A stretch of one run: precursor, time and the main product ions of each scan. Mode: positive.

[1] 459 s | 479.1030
107.012  600, 107.967  673, 139.031  873, 177.941  273, 184.903  582, 223.089  291, 259.927  1000, 266.040  964, 270.787  364, 282.267  746, 285.029  800, 311.862  582, 354.100  418, 371.031  727, 372.170  637, 373.089  709, 400.297  673, 420.099  855, 427.416  527, 475.502  709, 477.222  873, 477.288  727

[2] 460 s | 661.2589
126.854  764, 135.006  709, 136.899  837, 184.889  800, 187.832  782, 226.949  673, 301.142  909, 301.210  745, 332.094  709, 340.356  764, 390.911  691, 397.292  673, 423.164  764, 434.207  855, 457.312  982, 543.293  1000, 548.328  837, 576.380  764, 596.414  727, 626.835  654, 627.383  837, 658.927  764

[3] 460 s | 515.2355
143.013  1000, 158.966  402, 172.112  489, 184.881  663, 186.218  54, 206.944  293, 252.887  533, 281.045  576, 311.268  391, 320.233  326, 337.158  337, 341.308  500, 380.192  370, 401.217  283, 453.939  565, 457.819  196, 470.343  185, 479.254  130, 485.181  348, 513.350  348, 513.404  641

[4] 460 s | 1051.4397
182.900  118, 226.950  129, 265.971  105, 292.905  92, 301.207  87, 355.052  111, 369.063  94, 369.178  94, 416.700  103, 422.931  96, 430.917  90, 443.295  96, 444.902  92, 537.094  131, 537.274  131, 537.391  1000, 538.400  360, 539.397  282, 539.432  194, 540.401  168, 577.723  105, 655.789  90

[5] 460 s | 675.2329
122.994  769, 155.065  788, 158.955  712, 183.008  885, 184.887  712, 213.250  981, 219.094  712, 265.968  904, 315.178  846, 361.925  731, 365.272  750, 385.898  1000, 391.281  788, 411.152  865, 417.501  731, 432.219  1000, 457.402  865, 519.254  923, 537.415  808, 592.324  731, 609.561  750, 646.354  904

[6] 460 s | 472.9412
116.055  448, 147.108  224, 153.069  253, 172.115  1000, 173.121  213, 207.878  259, 286.035  339, 289.035  339, 289.096  247, 301.137  178, 304.046  184, 305.084  184, 307.096  236, 345.151  310, 392.285  201, 401.222  368, 402.230  281, 410.459  276, 469.493  178, 470.386  224, 471.337  391, 471.373  483

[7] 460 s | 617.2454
121.101  893, 158.974  840, 184.879  607, 279.163  625, 294.130  607, 299.151  750, 311.286  714, 313.854  804, 336.074  679, 341.146  840, 373.181  661, 388.338  625, 441.278  750, 479.263  714, 522.399  643, 533.080  679, 533.121  643, 555.393  1000, 563.291  857, 577.322  786, 578.331  679, 615.131  625

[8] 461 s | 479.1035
194.983  690, 243.019  500, 243.947  1000, 308.109  569, 309.120  673, 343.116  655, 345.246  500, 371.162  621, 382.069  535, 393.225  276, 439.316  224, 476.323  414, 477.453  535

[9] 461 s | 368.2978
184.974  383, 195.798  766, 202.760  426, 234.041  936, 236.021  894, 244.893  1000, 247.160  915, 309.673  106, 324.316  787, 351.174  532

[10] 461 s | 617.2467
123.076  753, 128.961  551, 142.935  551, 158.956  609, 184.892  609, 211.105  551, 240.958  652, 242.947  522, 255.130  667, 279.147  594, 281.165  753, 282.047  710, 294.133  551, 309.316  1000, 375.357  565, 469.372  580, 479.281  565, 520.287  551, 554.714  783, 561.621  522, 577.324  565, 579.347  551

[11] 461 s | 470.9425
116.053  607, 117.056  223, 128.052  277, 129.996  500, 158.963  286, 163.912  357, 172.119  1000, 173.119  581, 174.116  348, 184.891  268, 193.970  223, 214.219  268, 252.865  232, 268.020  268, 282.007  625, 286.029  223, 326.827  312, 401.225  420, 467.542  322, 468.330  375, 469.265  241, 469.308  196

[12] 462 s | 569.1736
106.952  812, 107.965  868, 133.091  641, 209.120  641, 213.009  849, 226.954  773, 253.872  680, 256.961  453, 283.265  830, 284.268  660, 307.317  547, 311.286  736, 329.188  434, 342.339  566, 401.197  1000, 413.311  623, 456.224  528, 459.077  641, 489.333  962, 565.150  453, 566.632  868, 567.358  660

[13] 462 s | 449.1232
104.950  368, 138.973  53, 170.097  495, 209.238  53, 244.943  453, 254.193  379, 307.830  326, 315.178  379, 319.262  253, 358.315  411, 390.298  358, 394.825  126, 399.764  400, 430.888  379, 447.295  1000

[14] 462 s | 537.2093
149.140  562, 174.005  594, 181.083  562, 185.892  625, 204.894  562, 211.061  500, 223.264  844, 224.882  719, 232.181  734, 232.961  1000, 252.040  562, 265.109  562, 271.026  750, 302.154  594, 317.110  515, 345.964  687, 400.181  547, 478.527  531, 489.337  765, 496.322  719, 534.372  656, 534.506  625

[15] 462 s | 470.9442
107.971  216, 116.053  417, 120.904  234, 128.138  261, 129.987  170, 172.016  161, 172.115  1000, 173.120  316, 173.145  206, 177.114  193, 184.887  128, 204.085  216, 265.952  142, 286.039  243, 366.171  165, 383.178  138, 383.895  206, 391.281  170, 429.287  161, 442.157  220, 458.373  128, 469.394  156

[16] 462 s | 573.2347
173.082  606, 184.881  437, 237.736  422, 247.110  1000, 265.972  437, 282.806  450, 295.774  437, 311.293  479, 333.336  732, 334.813  408, 349.169  493, 353.131  634, 371.173  775, 403.317  394, 470.123  450, 506.327  450, 540.356  493, 558.315  549, 567.854  450, 569.330  479, 570.382  408, 571.531  465

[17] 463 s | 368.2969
105.065  1000, 115.848  530, 147.118  632, 164.049  653, 212.820  775, 263.950  837, 278.894  286, 325.340  714, 341.146  816

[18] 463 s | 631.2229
107.086  453, 111.070  500, 130.023  523, 133.130  500, 150.092  628, 179.106  651, 181.051  523, 205.087  512, 215.263  570, 251.096  558, 261.151  442, 301.210  570, 323.164  488, 326.169  558, 334.704  593, 392.286  465, 463.231  453, 503.871  477, 575.332  453, 614.573  512, 628.391  1000, 629.423  465

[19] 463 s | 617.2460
137.014  891, 162.935  727, 165.127  745, 224.882  909, 232.997  818, 240.972  709, 242.944  782, 245.015  1000, 256.897  800, 257.104  727, 269.110  727, 269.861  782, 288.183  709, 321.874  745, 343.223  764, 359.887  873, 391.226  745, 505.292  964, 516.394  709, 550.251  964, 592.315  982, 596.716  873

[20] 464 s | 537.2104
117.090  696, 129.001  1000, 155.068  783, 156.076  804, 158.968  870, 184.883  783, 190.867  783, 194.872  891, 196.024  957, 202.086  739, 226.949  891, 227.870  718, 250.251  826, 307.802  804, 320.134  761, 371.165  870, 372.175  674, 386.297  783, 399.803  761, 497.268  761, 498.280  783, 534.326  870

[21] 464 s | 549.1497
175.956  456, 179.068  796, 186.085  427, 189.056  447, 204.105  417, 206.893  398, 206.936  466, 225.077  806, 226.079  495, 227.108  592, 238.052  417, 277.132  466, 281.145  447, 312.844  408, 433.321  553, 437.208  932, 438.209  408, 451.268  408, 485.249  456, 489.317  1000, 490.333  640, 518.364  728

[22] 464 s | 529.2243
107.086  533, 161.065  624, 189.059  792, 194.011  519, 194.885  546, 197.078  572, 246.128  507, 251.083  442, 283.265  1000, 359.204  468, 381.147  519, 443.183  624, 451.306  819, 467.374  546, 487.323  910, 497.299  819, 515.414  468, 525.856  688, 526.840  455, 527.283  507, 527.343  559, 527.590  494

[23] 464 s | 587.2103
184.885  738, 226.949  754, 243.112  574, 250.182  525, 264.928  623, 282.271  541, 301.221  558, 310.293  787, 346.779  672, 357.144  771, 413.274  607, 478.253  541, 479.272  640, 519.275  574, 519.320  721, 541.385  541, 542.412  705, 545.346  771, 567.347  935, 584.377  1000, 584.883  705, 584.999  607

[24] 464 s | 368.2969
110.907  719, 132.092  561, 145.104  1000, 163.835  176, 184.890  509, 185.025  193, 199.995  632, 207.213  404, 214.164  667, 235.086  596, 255.069  983, 268.258  667, 321.289  561, 329.235  684, 368.292  404

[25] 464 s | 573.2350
133.070  643, 135.004  840, 185.895  786, 198.963  786, 219.097  625, 226.952  554, 255.238  607, 256.856  821, 283.262  607, 326.796  732, 346.783  911, 349.183  464, 369.117  482, 464.277  821, 481.353  589, 505.472  750, 545.397  929, 566.978  607, 569.777  1000, 570.386  732, 570.970  643, 571.366  714

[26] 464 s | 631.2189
164.037  591, 177.085  676, 181.078  620, 215.135  620, 216.146  760, 233.925  634, 244.118  690, 251.096  578, 281.169  563, 291.905  521, 320.186  578, 343.865  591, 353.251  535, 359.865  1000, 366.179  690, 474.327  620, 529.269  563, 539.002  662, 562.654  676, 627.938  648, 628.400  634, 629.427  620

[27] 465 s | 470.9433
96.857  38, 99.975  30, 115.891  32, 116.053  500, 117.056  47, 118.046  45, 128.143  71, 130.000  41, 140.941  33, 142.072  30, 142.923  41, 146.178  46, 164.014  33, 172.115  1000, 173.119  116, 204.084  50, 208.075  53, 209.031  33, 218.077  35, 286.035  31, 468.373  31, 469.368  61

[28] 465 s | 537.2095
122.979  800, 129.980  538, 191.932  692, 200.099  615, 211.067  723, 255.076  538, 265.959  554, 277.732  554, 311.265  646, 312.319  754, 318.770  538, 335.688  631, 354.396  569, 369.209  1000, 372.090  615, 374.205  754, 391.439  631, 394.789  938, 430.289  585, 469.329  538, 531.606  554, 534.339  569

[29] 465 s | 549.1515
105.070  277, 133.066  488, 137.060  325, 137.924  259, 139.077  283, 161.061  783, 179.074  765, 181.083  422, 191.144  271, 203.106  355, 207.065  795, 225.077  1000, 280.159  265, 298.350  428, 377.192  331, 377.256  295, 437.213  403, 439.238  331, 483.464  265, 490.322  307, 517.340  283, 546.201  289

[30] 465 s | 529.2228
111.083  1000, 133.063  870, 133.089  778, 137.051  796, 161.060  870, 165.058  778, 184.890  833, 189.056  852, 195.005  852, 213.890  722, 225.068  833, 226.074  852, 260.820  685, 346.801  870, 371.173  629, 445.999  648, 459.930  778, 499.178  888, 526.283  778, 526.392  685, 527.283  852, 527.384  666

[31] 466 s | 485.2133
111.041  612, 135.895  747, 184.879  269, 226.164  448, 231.015  373, 241.040  552, 247.028  463, 249.044  433, 273.220  418, 281.980  552, 326.770  657, 333.231  194, 371.246  403, 414.951  776, 415.275  508, 416.655  1000, 426.939  493, 440.038  538, 480.048  299, 481.903  463, 482.485  448, 483.345  657

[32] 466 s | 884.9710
116.054  126, 128.142  39, 172.115  433, 173.119  91, 174.112  77, 270.022  58, 272.018  26, 286.035  25, 288.032  55, 289.031  16, 397.154  19, 471.103  284, 472.107  130, 472.747  17, 473.018  19, 473.103  1000, 473.574  17, 474.104  282, 475.100  368, 476.102  62, 477.095  30, 478.111  18

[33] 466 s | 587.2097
158.971  897, 178.128  603, 184.890  552, 199.171  724, 214.012  741, 239.116  552, 258.136  552, 268.937  517, 281.292  448, 371.169  552, 374.185  621, 415.320  690, 427.425  448, 470.313  535, 481.838  569, 519.248  621, 553.379  811, 554.470  1000, 584.306  690, 584.441  483, 584.908  621, 585.413  483

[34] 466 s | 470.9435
116.053  765, 118.051  45, 119.066  43, 128.142  162, 143.073  36, 164.835  39, 171.997  37, 172.116  1000, 172.822  43, 173.118  203, 189.124  40, 193.969  44, 204.085  64, 206.975  45, 208.072  57, 210.094  37, 218.063  40, 228.086  40, 242.979  39, 268.020  66, 270.031  37, 288.041  40

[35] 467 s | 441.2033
106.083  1000, 123.118  830, 127.042  472, 128.954  547, 145.082  830, 153.145  453, 175.151  547, 182.912  94, 209.102  1000, 284.838  660, 333.183  547, 346.782  377, 357.162  566, 382.169  472, 383.043  94, 416.220  793, 438.497  434, 439.369  736, 439.494  698, 441.206  660

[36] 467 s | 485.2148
123.122  796, 128.958  908, 129.986  851, 148.936  666, 189.845  352, 197.976  611, 244.843  574, 260.000  703, 272.203  796, 314.316  945, 390.828  426, 410.781  370, 443.320  926, 443.370  537, 456.478  592, 457.180  222, 482.776  1000, 483.271  500, 483.336  703, 483.367  611

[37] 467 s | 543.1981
124.107  649, 128.072  611, 158.963  533, 184.885  1000, 185.081  572, 225.072  624, 227.780  637, 245.123  559, 258.133  598, 283.271  637, 331.220  649, 337.198  584, 350.025  507, 359.868  714, 360.272  533, 370.259  1000, 371.157  519, 393.050  728, 432.214  468, 455.339  481, 540.336  572, 541.373  519

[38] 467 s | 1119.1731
116.054  115, 140.875  113, 172.083  90, 172.116  497, 173.121  179, 226.949  158, 268.019  99, 378.191  109, 393.855  105, 438.060  96, 463.067  119, 471.102  1000, 472.108  177, 473.102  435, 474.104  187, 474.777  129, 475.095  144, 507.504  117, 514.794  103, 569.339  92, 961.768  101, 1115.759  146

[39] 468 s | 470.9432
110.095  56, 116.053  730, 117.059  56, 118.050  64, 128.143  205, 129.155  77, 146.989  56, 172.116  1000, 173.116  101, 174.109  109, 184.888  57, 204.079  93, 209.085  72, 210.071  118, 218.069  60, 236.051  64, 284.011  62, 286.030  72, 288.031  66, 395.152  62, 399.281  59, 469.313  74

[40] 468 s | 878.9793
116.051  127, 128.142  36, 129.141  22, 172.116  279, 173.117  39, 174.112  33, 184.880  23, 222.266  23, 268.030  29, 286.034  62, 288.028  55, 388.149  26, 395.163  39, 416.760  27, 426.815  26, 445.300  24, 471.104  1000, 472.104  258, 473.103  410, 474.102  92, 475.101  72, 876.691  28

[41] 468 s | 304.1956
174.126  150, 211.840  182, 212.238  1000, 290.176  150

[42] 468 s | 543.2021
95.087  607, 135.001  476, 137.870  405, 140.143  524, 184.886  904, 193.097  452, 236.923  512, 250.172  500, 250.213  512, 267.805  631, 275.038  512, 291.221  452, 298.288  488, 315.043  488, 343.890  572, 346.793  607, 426.511  559, 432.235  1000, 434.252  488, 485.347  417, 508.805  417, 540.361  547

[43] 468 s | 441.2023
109.067  767, 155.075  667, 175.038  517, 181.053  650, 185.106  650, 226.874  700, 293.164  684, 299.241  467, 370.264  550, 371.153  533, 372.164  850, 375.221  533, 383.197  400, 384.187  350, 385.171  583, 388.788  650, 433.772  433, 438.285  317, 438.481  1000, 439.152  517, 439.198  583, 439.502  600

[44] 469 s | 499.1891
121.014  326, 184.887  1000, 199.165  438, 223.103  427, 226.952  393, 265.102  371, 285.026  449, 287.035  753, 292.200  236, 300.888  494, 330.177  449, 409.318  449, 453.339  393, 453.371  517, 456.325  595, 458.266  270, 491.169  292, 496.335  382, 496.370  371, 496.814  618, 497.316  618, 497.345  877

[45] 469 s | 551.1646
124.902  672, 128.951  813, 158.955  719, 161.055  703, 165.051  735, 170.068  625, 184.887  766, 208.042  813, 225.073  735, 227.098  1000, 298.340  672, 299.340  625, 366.787  625, 377.207  656, 379.198  656, 433.262  625, 437.220  797, 439.223  625, 469.264  813, 481.261  625, 518.852  688, 548.346  922

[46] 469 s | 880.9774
116.054  55, 118.049  33, 128.144  46, 148.834  42, 172.115  370, 173.119  60, 193.092  33, 206.240  33, 242.842  43, 252.878  33, 257.270  45, 268.029  75, 286.032  54, 288.037  42, 337.857  35, 388.722  34, 471.102  1000, 472.105  280, 473.103  374, 474.101  114, 475.105  42, 618.898  43

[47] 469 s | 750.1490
315.054  122, 322.856  88, 332.156  88, 431.153  88, 499.569  95, 537.348  88, 593.681  88, 631.433  86, 632.444  90, 653.313  210, 690.988  92, 693.335  137, 694.349  279, 695.348  176, 708.456  104, 709.378  1000, 710.380  558, 711.382  453, 712.383  388, 747.253  90, 747.399  95, 748.561  99

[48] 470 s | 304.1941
149.036  224, 181.876  316, 190.866  449, 190.960  521, 206.115  275, 211.015  286, 211.944  347, 212.234  1000, 212.777  224, 213.238  255, 213.838  112, 272.148  275

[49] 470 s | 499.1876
107.969  660, 127.080  754, 149.130  887, 184.890  792, 200.183  603, 205.082  943, 235.113  906, 252.874  887, 283.265  849, 286.106  509, 311.353  1000, 342.316  566, 354.115  698, 359.138  754, 369.203  811, 371.204  754, 459.311  849, 496.318  773, 496.380  773, 496.442  679, 497.130  868, 497.330  528

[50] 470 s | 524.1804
163.937  694, 184.103  775, 184.892  959, 185.854  694, 209.111  1000, 225.073  714, 244.106  592, 252.879  877, 259.045  796, 284.274  694, 289.232  836, 337.151  571, 358.217  836, 406.340  714, 481.235  551, 486.369  653, 489.302  877, 505.333  592, 515.418  877, 517.498  897, 521.490  510, 522.593  735

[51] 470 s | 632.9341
135.001  597, 158.966  806, 160.977  851, 207.039  716, 226.047  582, 227.048  627, 248.134  776, 293.175  687, 294.939  597, 307.065  582, 307.135  761, 357.054  627, 411.092  582, 446.869  597, 457.300  702, 458.249  732, 499.000  642, 564.885  971, 599.900  702, 601.924  597, 630.898  836, 631.400  1000

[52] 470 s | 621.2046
135.001  457, 184.065  628, 193.089  614, 230.117  571, 271.079  571, 282.960  557, 315.100  671, 332.751  800, 340.359  786, 391.234  700, 406.196  772, 409.145  543, 429.493  471, 539.417  471, 555.328  557, 601.026  585, 617.339  471, 617.448  643, 618.433  914, 618.472  500, 619.384  557, 619.419  1000

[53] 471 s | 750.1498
332.152  70, 333.074  94, 387.206  88, 463.251  71, 487.176  119, 488.164  83, 597.255  72, 631.434  133, 653.325  89, 655.330  78, 693.350  304, 694.351  176, 695.347  249, 709.383  1000, 710.381  562, 711.375  502, 711.453  108, 712.386  167, 713.419  71, 747.506  77, 748.537  77, 748.576  76

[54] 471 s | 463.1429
98.958  357, 140.835  488, 141.054  643, 191.031  488, 196.009  286, 207.033  666, 276.158  524, 286.237  417, 287.204  440, 333.136  440, 341.194  440, 351.173  1000, 352.166  357, 353.187  405, 354.089  512, 379.970  345, 383.310  405, 388.110  381, 409.169  381, 441.173  226, 460.475  298, 461.395  321

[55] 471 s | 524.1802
99.081  530, 184.890  840, 185.881  500, 192.136  350, 209.077  480, 211.064  410, 224.959  450, 227.186  510, 243.090  400, 252.871  510, 259.067  520, 284.257  350, 289.286  410, 298.068  480, 413.225  360, 458.846  470, 472.434  410, 521.308  390, 521.340  490, 522.323  540, 522.527  430, 522.589  1000

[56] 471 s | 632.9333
107.967  757, 123.045  622, 129.996  743, 153.059  757, 158.961  662, 172.034  568, 205.125  595, 218.154  662, 229.043  568, 240.910  757, 252.868  568, 266.140  1000, 267.157  689, 280.905  595, 293.168  730, 320.190  568, 373.246  730, 543.390  581, 599.860  689, 613.335  595, 629.389  568, 630.401  676

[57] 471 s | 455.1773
107.967  565, 137.093  1000, 184.876  145, 189.220  871, 243.077  339, 249.245  823, 252.887  645, 328.722  306, 346.883  81, 371.166  565, 377.271  420, 385.179  710, 432.306  484, 452.478  516, 453.363  791, 453.520  484

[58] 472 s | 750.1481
216.930  74, 226.952  61, 228.983  69, 243.938  76, 371.165  99, 438.368  65, 441.286  75, 447.121  64, 505.202  63, 653.317  101, 686.485  66, 693.354  104, 694.355  117, 695.338  66, 696.344  63, 709.378  1000, 710.384  427, 711.381  483, 712.304  65, 712.359  151, 712.397  250, 747.547  85

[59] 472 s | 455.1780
120.977  1000, 124.034  702, 157.104  787, 176.881  830, 186.889  872, 272.246  979, 280.851  723, 291.998  106, 313.321  745, 315.181  787, 324.230  723, 329.004  468, 356.354  830, 374.150  192, 381.193  702, 439.131  766

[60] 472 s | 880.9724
112.012  69, 116.054  295, 161.035  95, 169.871  76, 172.115  381, 173.116  68, 268.026  66, 274.227  76, 282.956  73, 286.035  174, 288.027  72, 371.821  64, 372.174  72, 456.040  73, 470.946  68, 471.104  1000, 472.104  171, 473.101  622, 474.100  253, 475.097  215, 476.104  64, 581.921  65

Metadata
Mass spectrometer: maXis
Material: natural product library compound MLS001049027
Run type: standard
Method: Bruker maXis qTOF, positive ESI, C18 reversed phase LC-MS/MS
Study: NIH Natural Products Library
Accession: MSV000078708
